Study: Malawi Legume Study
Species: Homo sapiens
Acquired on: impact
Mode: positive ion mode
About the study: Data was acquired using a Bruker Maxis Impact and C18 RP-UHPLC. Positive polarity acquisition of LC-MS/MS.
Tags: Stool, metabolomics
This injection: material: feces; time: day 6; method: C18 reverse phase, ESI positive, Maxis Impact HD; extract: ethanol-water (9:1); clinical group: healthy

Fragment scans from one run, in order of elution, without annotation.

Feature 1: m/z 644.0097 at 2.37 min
mass	321.9803	438.9710	495.2981	495.3272	540.0186	542.0323	547.4308	602.0271	603.0161	630.0031	641.0098	641.4995	642.5052	644.0115
Height	36	38	65	58	53	45	83	99	39	36	159	45	43	999

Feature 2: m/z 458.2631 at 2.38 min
mass	165.0505	201.0556	206.1136	222.1186	223.1162	276.2075	297.1132	340.6525	349.0540	394.6773	418.0043	422.1689	439.1809	458.2664
Height	42	53	173	168	47	85	47	57	44	45	44	54	47	999

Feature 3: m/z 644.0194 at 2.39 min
mass	136.0739	167.0746	210.0534	212.0679	476.9488	478.0117	495.2935	520.1829	531.6248	582.0283	602.0248	641.0096	641.5012	644.0123
Height	35	37	42	39	39	41	39	47	37	41	122	81	52	999

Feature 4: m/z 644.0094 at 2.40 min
mass	160.9894	215.0585	265.0003	271.0609	413.0363	455.9951	482.7624	491.4366	518.9833	603.0125	641.0019	641.4984	641.7559	644.0141
Height	52	52	92	52	51	52	66	52	58	60	328	54	74	999

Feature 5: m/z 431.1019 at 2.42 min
mass	140.0705	160.9978	196.0075	211.0346	227.0394	238.0027	253.0375	256.0279	271.0052	271.0502	272.0516	274.0400	289.0620	431.1025
Height	104	99	250	91	91	94	445	217	140	997	267	221	380	999

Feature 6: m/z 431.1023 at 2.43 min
mass	177.1168	177.9949	179.0015	235.0276	238.0199	253.0388	254.0390	256.0240	271.0486	273.0576	289.0562	361.0910	415.2502	431.0987
Height	69	169	102	91	67	213	100	93	880	72	178	83	89	999

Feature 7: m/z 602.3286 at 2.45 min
mass	126.0562	152.0814	180.0799	213.0165	213.1241	214.1302	293.1619	310.1767	311.1831	366.9957	442.8948	478.9206	519.8269	602.3320
Height	98	240	303	87	609	96	142	999	270	96	96	96	98	994

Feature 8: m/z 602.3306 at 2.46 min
mass	152.0840	180.0776	195.1150	211.1415	213.1227	218.9040	293.1377	310.1771	311.1861	500.0477	503.1830	599.2068	599.8029	602.3280
Height	217	392	120	93	398	82	74	999	152	72	95	61	70	835

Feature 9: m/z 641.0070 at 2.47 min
mass	284.9931	324.1909	340.0015	345.1522	353.9721	364.9609	374.9562	396.9253	477.9840	562.0015	602.0278	617.9775	622.0381	641.0051
Height	139	222	139	153	222	143	171	148	180	166	319	208	250	999

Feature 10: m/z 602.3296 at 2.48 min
mass	147.0813	152.0818	211.1441	213.1240	249.0862	293.1604	310.1307	310.1777	311.1786	359.0227	390.2169	423.2906	576.2122	602.3326
Height	129	200	132	353	97	297	153	999	244	97	132	94	94	799

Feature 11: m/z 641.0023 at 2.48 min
mass	209.0306	263.1367	269.9423	298.1421	391.3689	522.0028	562.0121	564.1652	571.1616	593.9015	602.0280	622.0243	637.9904	641.0081
Height	191	208	187	162	133	204	133	166	129	150	341	216	154	999

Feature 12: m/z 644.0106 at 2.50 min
mass	125.9887	265.9448	393.9903	475.9586	479.9846	499.5409	582.0002	602.0146	603.0475	622.0094	641.0132	641.4979	642.0078	644.0125
Height	67	69	71	69	85	67	97	265	71	124	239	105	89	999

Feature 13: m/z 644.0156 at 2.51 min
mass	204.9778	301.0611	316.0963	359.1513	359.3317	403.9461	419.1826	540.0002	562.0251	602.0189	603.0261	640.8839	641.0045	644.0075
Height	56	93	50	57	48	50	51	59	59	118	51	53	253	999

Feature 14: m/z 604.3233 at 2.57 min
mass	150.0890	180.1036	198.1153	206.1182	216.1276	275.1747	366.2173	425.2529	520.2857	521.2798	550.2952	551.2975	587.3569	604.3219
Height	65	188	94	201	80	125	68	60	193	72	174	54	54	999

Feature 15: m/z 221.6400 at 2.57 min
mass	100.0742	107.0485	108.0507	121.0667	129.1359	149.0547	171.1470	206.1176	206.1911	207.1198	213.0095
Height	98	999	65	70	34	91	35	562	51	113	31

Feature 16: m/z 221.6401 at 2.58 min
mass	107.0484	108.0530	121.0640	149.0597	206.1200	207.1268
Height	999	118	85	48	350	66

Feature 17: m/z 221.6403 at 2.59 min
mass	100.0726	107.0487	108.0502	121.0617	206.1174	207.1227
Height	31	999	62	32	379	100

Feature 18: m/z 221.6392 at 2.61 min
mass	107.0486	108.0500	121.0656	206.1174	207.1161
Height	999	76	55	206	36

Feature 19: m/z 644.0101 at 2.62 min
mass	230.9084	267.0947	271.9403	313.9084	341.0576	365.1349	540.0167	562.0226	582.0000	602.0187	603.0336	641.0034	641.5413	644.0126
Height	38	41	49	39	73	46	44	40	51	223	54	153	55	999

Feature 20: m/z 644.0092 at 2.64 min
mass	159.1145	318.0623	319.0926	538.0153	557.4642	560.1664	562.0086	602.0219	603.0321	622.0361	640.9965	641.4967	642.0074	644.0081
Height	29	32	29	36	30	29	44	143	28	47	218	43	69	999

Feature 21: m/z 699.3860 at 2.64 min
mass	83.0594	127.0576	137.0767	152.0824	180.0771	213.1251	293.1698	310.1786	407.2301	427.0529	496.3611	643.9628	644.0145	699.3837
Height	71	85	71	110	246	226	105	286	584	65	63	71	353	999

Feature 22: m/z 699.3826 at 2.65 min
mass	152.0833	180.0788	195.1132	213.1244	310.1765	311.1830	390.2113	391.2256	403.4912	407.1945	407.2314	408.2361	644.0079	699.3807
Height	162	261	101	358	442	88	123	59	60	61	536	65	71	999

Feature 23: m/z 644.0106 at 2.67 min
mass	274.9232	351.9676	353.1776	361.7005	474.1233	506.0799	523.6179	602.0264	604.4169	621.2260	622.0361	641.0091	641.5125	644.0085
Height	60	49	43	49	44	47	43	113	43	46	70	202	52	999

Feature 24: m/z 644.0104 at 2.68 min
mass	123.0444	165.9473	243.1758	291.0991	311.9455	421.9361	484.1780	508.9977	521.1071	550.9229	602.0226	641.0001	641.5110	644.0089
Height	28	22	23	22	30	26	22	25	22	24	26	143	40	999

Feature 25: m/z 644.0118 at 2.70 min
mass	155.1192	226.9728	328.9924	379.3015	434.4338	442.1252	540.9956	596.6589	602.0241	603.0281	640.9174	640.9958	641.5112	644.0110
Height	29	28	28	30	34	33	33	28	133	44	31	124	55	999

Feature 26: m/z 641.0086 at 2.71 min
mass	140.0689	185.0952	202.0891	339.1729	348.9259	402.1300	435.0247	522.0058	534.7166	540.0024	602.0014	602.0375	603.5856	641.0029
Height	216	122	147	143	130	135	155	126	130	143	241	391	126	999

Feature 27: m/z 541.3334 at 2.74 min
mass	84.9595	138.0919	171.1525	205.0188	206.1178	319.1984	332.0571	336.1259	341.2386	354.9459	397.0892	407.0292	423.3340	432.5053
Height	524	606	622	507	999	507	573	720	524	573	524	638	507	573

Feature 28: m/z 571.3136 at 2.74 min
mass	204.0866	206.1184	209.1354	294.2229	336.6517	342.2227	360.2309	388.2216	405.2443	423.2606	442.2705	509.2881	569.3113	571.3138
Height	68	545	68	91	87	64	140	68	106	79	118	65	322	999

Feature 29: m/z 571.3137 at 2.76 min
mass	130.0662	206.1183	207.1240	233.0657	236.1280	277.2004	294.2192	342.2180	405.2626	442.2606	517.2238	569.2642	569.3094	571.3124
Height	109	652	175	136	205	118	109	130	109	196	115	130	151	999

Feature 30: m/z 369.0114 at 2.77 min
mass	128.0608	164.9578	223.1074	245.9378	247.9297	257.2321	272.0992	308.7274	335.4012	347.1285	348.0098	349.0027	355.9660	367.1510
Height	478	507	478	594	999	767	463	492	478	463	739	492	521	622

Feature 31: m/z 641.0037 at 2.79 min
mass	112.1113	140.0164	258.1494	297.0466	307.9289	373.9646	434.4306	506.2106	529.7053	582.0059	602.0236	622.0141	639.2739	640.9967
Height	141	133	145	145	137	145	170	141	145	232	344	257	303	999

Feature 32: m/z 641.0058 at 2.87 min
mass	162.0591	186.9672	248.9822	302.0501	311.2221	494.1237	517.9960	540.0181	567.4913	568.7674	602.0258	603.0235	639.2684	641.0064
Height	228	275	201	221	235	221	221	215	201	201	791	261	228	999

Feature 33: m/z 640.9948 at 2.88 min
mass	169.0632	183.0291	204.9358	206.1190	213.1230	425.6841	451.7159	517.9993	539.1053	602.0270	603.0347	637.6941	637.9471	639.2678
Height	312	291	312	323	333	385	312	312	323	999	468	323	343	312

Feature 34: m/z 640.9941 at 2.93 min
mass	124.9915	187.9865	196.1858	219.0654	287.9572	348.0286	458.9865	474.0916	511.0147	533.3447	561.8446	602.0145	616.0038	631.0052
Height	243	269	269	243	260	269	278	243	295	278	295	999	295	304

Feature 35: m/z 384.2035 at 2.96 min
mass	173.0896	201.0587	228.1464	244.0486	260.1283	261.1372	263.1773	331.2193	341.0198	341.1023	357.0414	365.1953	377.9358	384.2039
Height	102	123	109	112	999	314	109	208	112	112	106	126	106	934

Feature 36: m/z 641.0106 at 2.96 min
mass	217.1209	438.2552	450.5423	509.4987	524.1302	538.0391	540.0036	540.6422	582.0061	600.2862	602.0273	622.0363	639.3101	641.0034
Height	115	108	112	126	122	136	171	122	122	119	552	210	129	999

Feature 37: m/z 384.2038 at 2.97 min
mass	172.0874	187.0985	201.1127	227.0792	243.0187	260.1266	261.1307	271.1599	277.1138	290.8118	331.2162	338.1072	367.1569	384.2029
Height	115	127	81	81	74	999	242	85	72	72	111	83	108	554

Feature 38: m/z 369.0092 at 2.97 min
mass	107.0965	183.9576	192.0943	204.9778	213.1722	229.8865	247.9303	307.9934	313.9408	322.2008	323.9676	348.6889	349.0037	359.2652
Height	388	482	353	529	388	400	999	681	694	423	376	376	423	376

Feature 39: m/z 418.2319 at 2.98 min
mass	86.1012	147.0526	193.1033	197.0263	215.0980	293.1521	294.0866	294.1595	295.1682	301.1676	350.0143	356.1060	416.1790	418.2349
Height	98	130	231	107	114	547	98	705	114	136	101	171	136	999

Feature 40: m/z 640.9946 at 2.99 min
mass	215.1405	252.9347	273.9615	277.1053	369.2043	395.1072	518.0099	556.2468	565.0549	568.5923	591.1916	602.0188	617.9673	630.9723
Height	248	222	228	228	248	222	392	215	228	222	215	999	215	222

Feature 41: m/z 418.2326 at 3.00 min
mass	99.0436	174.1196	193.1005	196.0942	286.0266	293.1498	294.1568	295.1353	295.1667	303.0500	334.2349	337.2007	355.4404	418.2340
Height	103	97	113	100	116	171	870	129	207	126	145	123	113	999

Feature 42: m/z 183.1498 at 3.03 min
mass	95.0065	97.9678	113.9615	131.9737	139.0841	150.0557	156.1369	157.1416	158.9709	159.9718	160.0300	161.0975	177.9556	183.1512
Height	92	186	157	80	92	117	999	72	69	315	77	152	69	759

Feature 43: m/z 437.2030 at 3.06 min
mass	131.0480	198.0065	282.9959	297.1126	314.1611	327.1049	341.3040	344.1858	354.1129	357.1396	383.8612	415.1307	429.2532	437.2064
Height	120	130	113	113	133	123	113	110	168	120	178	147	140	999

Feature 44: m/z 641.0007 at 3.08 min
mass	170.0539	222.1009	332.3947	349.0471	478.2946	501.9799	554.6131	561.9982	572.3456	602.0210	602.9948	603.0250	638.6736	641.0015
Height	238	204	187	199	176	204	187	238	176	999	176	193	244	988

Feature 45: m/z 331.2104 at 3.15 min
mass	149.0598	169.0645	179.0741	231.0631	242.9854	248.0030	251.0341	271.8902	277.7389	305.1568	313.2661	329.1964	329.6854	331.2085
Height	119	102	79	71	99	96	85	116	74	76	74	164	113	999

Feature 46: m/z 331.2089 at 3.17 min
mass	141.0022	149.0648	156.0406	170.0812	216.9006	247.0897	267.9597	273.0751	278.0954	305.2193	307.9615	329.1009	329.1872	331.2082
Height	60	215	62	88	62	65	67	72	67	62	70	67	129	999

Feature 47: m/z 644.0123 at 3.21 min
mass	169.0957	187.1464	301.1213	409.1943	433.4045	486.2040	546.3235	551.8808	602.0153	641.0073	641.3273	641.5060	641.9993	644.0124
Height	22	48	31	27	28	25	25	25	136	191	31	110	30	999

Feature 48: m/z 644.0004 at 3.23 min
mass	156.1064	229.1573	249.0199	302.1806	350.9376	436.5328	516.2253	516.6040	539.9939	584.0878	602.0134	607.5571	637.9648	641.0039
Height	162	253	139	148	148	143	143	158	172	148	511	177	158	999

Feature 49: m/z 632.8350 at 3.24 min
mass	187.1418	215.1414	226.1251	229.1140	229.1552	230.1621	231.1160	300.1957	379.0919	420.0639	457.5592	474.8065	529.1935	567.2670
Height	162	162	156	114	999	525	108	108	135	108	120	108	135	180

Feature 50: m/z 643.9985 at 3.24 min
mass	187.1495	293.1430	309.0775	310.0621	480.1630	547.1163	602.0370	619.1551	622.0175	640.0856	641.0018	642.0080	642.3553	644.0079
Height	45	33	35	32	39	39	68	32	51	38	142	43	35	999

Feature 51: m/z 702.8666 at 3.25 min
mass	122.0559	223.1619	333.1430	392.6960	437.1575	515.0959	602.0252	622.0237	629.2498	644.0100	645.0119	682.5883	691.1194	702.8602
Height	49	49	49	50	53	62	53	99	50	999	112	58	67	152

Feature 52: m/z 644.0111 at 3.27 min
mass	136.0720	276.9954	287.9680	337.0972	541.2955	582.0057	602.0052	602.0528	631.0112	637.9808	641.0174	641.3970	641.5186	644.0089
Height	35	35	33	37	35	50	57	49	45	47	116	56	38	999

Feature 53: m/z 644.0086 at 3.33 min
mass	200.9569	274.9397	292.0081	311.9569	448.7862	457.0893	460.1557	601.1985	602.0177	603.0134	622.0371	641.0012	641.3014	644.0117
Height	71	65	65	69	67	65	69	65	295	101	69	375	77	999

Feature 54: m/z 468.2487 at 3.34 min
mass	84.8690	110.0688	140.0684	223.1446	269.1263	283.1312	285.1631	286.1617	343.1632	344.1745	345.1815	354.2339	388.0484	468.2496
Height	149	217	176	180	122	146	196	139	183	999	230	210	142	650

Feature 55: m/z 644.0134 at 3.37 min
mass	101.0716	201.0982	311.0120	311.9466	386.3006	433.0580	539.2650	555.6260	602.0292	622.0092	627.7660	641.0009	641.5200	644.0068
Height	45	48	49	45	53	68	52	45	154	48	52	171	68	999

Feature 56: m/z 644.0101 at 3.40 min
mass	215.1387	273.1160	277.9359	401.1920	562.0126	567.1856	587.9711	602.0216	623.0267	641.0049	641.4470	641.4962	641.9973	644.0112
Height	22	21	20	22	32	27	23	73	24	155	29	34	35	999

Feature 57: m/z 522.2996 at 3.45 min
mass	86.0945	166.0910	240.1253	257.1353	261.1622	263.1388	347.6935	383.2169	389.8731	391.1048	440.2598	444.5264	502.9532	520.1541
Height	255	137	135	99	104	999	241	159	99	104	107	115	107	102

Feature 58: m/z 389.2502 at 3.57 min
mass	129.1020	190.9279	201.1204	202.0658	209.0482	222.0232	247.9425	308.9920	315.0757	316.9576	347.2373	360.0095	371.2678	389.2490
Height	107	98	98	98	120	110	192	110	113	101	110	132	148	999

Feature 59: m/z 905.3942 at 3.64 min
mass	91.0568	137.0601	252.9164	267.1782	461.1740	644.5859	656.7325	688.6176	691.7197	788.5640	870.9334	878.7290	902.4448	905.3969
Height	81	106	77	72	77	72	84	84	72	75	88	79	115	999

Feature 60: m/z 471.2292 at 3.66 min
mass	164.0720	229.0578	273.3104	287.0826	329.0985	343.1647	345.1521	347.1084	348.0523	348.1078	349.1045	432.0320	468.3164	471.2333
Height	111	93	61	90	144	74	246	999	67	234	104	72	67	63

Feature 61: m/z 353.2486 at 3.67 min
mass	81.0679	126.0906	130.0787	197.1355	209.1583	251.1721	275.1439	285.1080	303.1837	328.0780	335.2170	348.0143	349.2444	353.2524
Height	221	162	159	145	118	118	124	152	128	128	142	124	142	999

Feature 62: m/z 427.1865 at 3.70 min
mass	86.0937	134.0612	212.1405	247.9054	256.0709	274.1062	302.1032	303.1102	303.1422	304.1254	321.1032	378.8555	408.0060	427.1882
Height	77	84	97	77	79	95	108	303	75	131	75	102	79	999

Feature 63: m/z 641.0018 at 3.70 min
mass	126.0949	231.1397	299.8535	359.8434	376.0999	417.3770	478.9662	490.8749	571.6349	581.9913	584.0988	599.4332	609.0706	640.9974
Height	135	108	169	200	138	135	135	131	127	119	127	123	119	999

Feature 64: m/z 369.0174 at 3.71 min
mass	218.1106	268.9432	284.1893	288.7147	307.9956	318.9519	321.8606	338.9581	338.9977	349.0020	351.1244	352.3815	360.0102	367.1603
Height	525	461	448	435	448	410	563	640	448	909	410	435	999	410

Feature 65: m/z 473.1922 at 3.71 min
mass	133.0898	142.0107	164.0699	222.1657	299.1367	331.0933	345.1426	347.1063	348.1127	349.0990	350.1001	391.2021	470.2284	470.7995
Height	60	43	53	44	73	45	71	999	219	48	51	43	60	56

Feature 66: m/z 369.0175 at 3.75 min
mass	135.1170	156.9991	191.0807	213.0736	247.9288	251.9258	317.9933	321.9725	348.9760	350.1354	351.2153	351.2450	359.2022	367.2149
Height	436	422	689	478	999	464	577	464	464	464	535	506	633	746

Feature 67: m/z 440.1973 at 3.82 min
mass	99.9866	136.0624	147.0245	159.1186	177.0566	185.0157	201.0595	278.2436	284.1761	323.0903	324.1027	417.0898	421.3656	429.5248
Height	102	89	91	97	999	91	126	102	97	107	115	121	94	113

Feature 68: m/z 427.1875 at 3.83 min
mass	110.9756	111.0560	124.0722	137.0274	145.0185	300.9660	302.1126	303.1125	304.1185	353.2530	371.2735	378.9718	406.3596	427.1873
Height	92	92	112	85	82	90	298	534	325	104	85	95	87	999

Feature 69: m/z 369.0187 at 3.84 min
mass	120.9753	159.1098	163.1208	197.1338	210.9197	247.9309	248.0064	261.0955	266.1293	285.1866	311.9495	317.2285	324.1508	342.4116
Height	912	803	739	999	890	847	825	739	847	760	890	999	825	739

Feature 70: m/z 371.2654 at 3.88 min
mass	147.1193	216.1453	229.9287	238.1680	245.9395	247.9322	308.9748	335.2317	349.0042	352.2460	353.2490	353.9541	354.2453	358.0099
Height	322	299	346	291	346	338	291	739	999	338	401	401	559	739

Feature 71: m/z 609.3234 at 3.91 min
mass	124.0753	164.0699	180.1030	182.0786	303.1460	303.1729	304.1753	317.1514	390.9857	424.1414	436.0922	484.2427	605.1529	609.3274
Height	282	362	999	190	120	515	162	132	110	113	138	395	113	138

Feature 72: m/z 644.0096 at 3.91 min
mass	229.1187	237.1755	443.1822	493.1738	503.1509	514.6218	561.9999	586.5876	602.0384	603.0258	622.0330	641.0110	641.5068	644.0063
Height	87	72	79	81	102	102	81	68	97	112	124	176	118	999

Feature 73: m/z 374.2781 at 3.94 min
mass	119.0857	133.1020	145.1002	159.1163	171.1183	185.1327	199.1485	213.1669	227.1799	241.1947	261.1841	355.2644	356.2681	374.2761
Height	46	45	65	50	45	42	64	96	43	44	45	999	300	135

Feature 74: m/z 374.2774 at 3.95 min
mass	133.1004	145.1047	147.1169	159.1163	199.1488	213.1646	215.1810	245.1563	261.1834	319.2395	337.2544	355.2646	356.2653	374.2781
Height	81	82	68	45	84	93	43	62	50	57	45	999	236	120

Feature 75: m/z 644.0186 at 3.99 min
mass	171.1171	236.1705	355.1878	415.3224	433.3272	538.0033	542.0024	581.0607	602.0053	602.0438	641.0153	641.5127	642.3140	644.0099
Height	83	83	63	79	100	69	91	65	65	102	126	83	67	999

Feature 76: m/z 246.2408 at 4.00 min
mass	88.0755	106.0840	124.0860	142.0556	145.0981	150.1318	155.0215	199.1257	215.1202	221.1484	222.9641	228.2345	229.2310	246.2440
Height	70	61	37	24	22	21	37	32	29	22	21	133	20	999

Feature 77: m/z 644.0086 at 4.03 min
mass	136.0523	139.0912	247.0885	321.1148	415.2220	417.3451	476.9057	504.5008	538.9199	571.8159	584.1304	602.0226	641.0098	644.0102
Height	64	81	71	93	66	71	64	62	64	69	69	206	172	999

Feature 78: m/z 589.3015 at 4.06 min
mass	333.1837	343.1652	344.1660	345.1819	346.1852	348.2082	392.1942	406.2147	462.2045	464.2171	465.2241	466.2321	587.2826	589.2979
Height	103	675	244	76	133	128	84	164	91	305	351	201	215	999

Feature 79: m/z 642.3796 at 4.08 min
mass	126.0604	138.1000	167.1237	198.9190	218.9783	242.0345	257.1260	278.2073	356.9870	384.1509	385.2517	457.3369	602.0256	639.3387
Height	349	389	254	254	325	254	262	317	293	317	270	389	999	317

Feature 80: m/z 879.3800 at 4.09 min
mass	177.0539	248.1323	291.1370	323.0913	325.1093	343.1661	351.0906	413.1991	439.2000	516.2040	553.9908	631.2737	703.3364	879.3732
Height	999	120	321	111	464	111	248	164	356	117	114	108	134	584

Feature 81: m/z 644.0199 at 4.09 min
mass	319.0583	338.2042	362.8385	374.1295	395.0410	481.0384	542.0037	576.1322	581.1698	597.6812	602.0256	622.0216	641.0168	644.0117
Height	66	64	81	75	64	70	71	62	64	71	158	68	149	999

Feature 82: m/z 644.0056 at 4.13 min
mass	206.0840	285.0692	426.1860	449.1906	500.0010	533.0341	562.0286	572.7200	582.0177	602.0226	640.7912	641.0095	641.5258	644.0114
Height	53	37	80	39	41	37	49	39	51	113	49	90	55	999

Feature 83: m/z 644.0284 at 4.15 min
mass	110.0689	210.8875	234.8153	269.9387	279.0246	347.2065	504.0930	504.9480	505.2065	602.0316	608.2205	622.0289	640.9991	641.5210
Height	279	288	372	313	279	288	279	288	296	372	339	279	999	347

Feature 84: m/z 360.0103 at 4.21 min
mass	121.1043	124.0749	213.1271	213.1707	231.1350	248.1765	273.9125	281.2245	292.9008	313.1919	341.2467	342.2529	351.0041	355.2189
Height	90	115	95	118	90	98	90	101	98	98	999	93	93	90

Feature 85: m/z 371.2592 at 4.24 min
mass	247.9338	254.9245	288.9176	317.2274	327.9962	337.9991	339.0072	340.1347	348.0098	348.7072	349.0034	353.2501	360.0207	371.2621
Height	999	500	410	430	500	679	440	390	689	519	480	490	460	889

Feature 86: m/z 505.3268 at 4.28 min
mass	98.9878	126.0475	153.0723	196.0342	197.1029	253.0798	324.9577	341.3478	364.7741	367.9640	457.1790	499.1815	503.3354	505.3322
Height	94	74	69	74	61	63	76	80	74	63	59	63	78	999

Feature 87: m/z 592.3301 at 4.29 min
mass	146.0930	164.0761	211.1243	225.1373	301.1574	343.1656	344.1671	463.2665	464.2233	465.2256	466.2307	467.2408	589.2952	590.3082
Height	127	103	98	69	143	999	291	76	107	89	109	107	218	69

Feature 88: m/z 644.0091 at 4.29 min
mass	162.0119	241.1072	265.1793	290.9685	372.2436	375.8916	520.8473	551.2452	595.0032	602.5394	622.0114	640.9982	641.5064	644.0102
Height	47	46	46	46	52	52	44	44	65	43	44	139	43	999

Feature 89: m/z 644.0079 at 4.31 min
mass	110.0708	336.1668	383.1168	401.1792	503.1065	503.2828	506.9836	519.0250	602.0225	615.2578	634.3480	641.0043	642.0300	644.0119
Height	62	55	52	63	52	52	57	66	131	57	85	216	54	999

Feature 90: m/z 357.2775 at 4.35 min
mass	95.0862	101.0645	107.0869	121.1008	123.1157	133.0699	201.1608	230.9525	298.1080	311.9103	333.3037	341.2507	355.2822	357.2794
Height	164	94	89	108	94	111	94	114	97	92	92	114	105	999

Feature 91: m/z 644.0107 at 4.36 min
mass	80.0554	177.0709	177.1150	180.9030	181.1275	203.0447	232.1329	265.1588	571.3216	602.0327	622.0245	641.0378	641.2004	644.0141
Height	101	101	183	98	104	145	104	180	106	191	104	180	101	999
